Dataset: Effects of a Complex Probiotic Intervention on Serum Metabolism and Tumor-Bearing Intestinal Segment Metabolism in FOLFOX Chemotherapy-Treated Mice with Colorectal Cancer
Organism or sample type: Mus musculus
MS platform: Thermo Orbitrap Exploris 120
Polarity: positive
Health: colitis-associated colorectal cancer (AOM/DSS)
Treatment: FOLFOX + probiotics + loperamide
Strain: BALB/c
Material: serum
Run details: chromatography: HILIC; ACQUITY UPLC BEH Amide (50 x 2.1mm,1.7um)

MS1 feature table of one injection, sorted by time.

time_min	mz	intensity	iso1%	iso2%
5.24	165.139	6.3e4	-	-
5.24	230.248	5.9e4	-	-
5.25	301.141	1.2e5	-	-
5.25	99.092	7.9e4	-	-
5.29	177.139	7.8e4	-	-
5.29	151.123	7.0e4	-	-
5.29	680.481	5.2e4	-	-
5.31	120.081	1.5e5	-	-
5.31	106.065	5.8e4	-	-
5.32	276.207	6.1e4	-	-
5.33	122.081	9.2e5	4	-
5.35	114.066	7.8e5	-	-
5.35	146.081	1.8e5	11	-
5.36	175.130	1.3e5	-	-
5.39	205.170	5.3e4	-	-
5.43	130.159	4.5e5	8	-
5.43	260.212	9.1e4	-	-
5.45	183.149	6.5e4	-	-
5.49	246.197	8.3e4	-	-
5.57	250.988	1.1e5	-	-
5.70	339.346	5.8e4	-	-
5.75	445.185	5.5e4	-	-
5.77	647.460	1.4e5	46	-
5.93	74.097	1.3e6	-	-
5.93	102.128	7.2e5	-	-
5.93	88.076	6.9e5	-	-
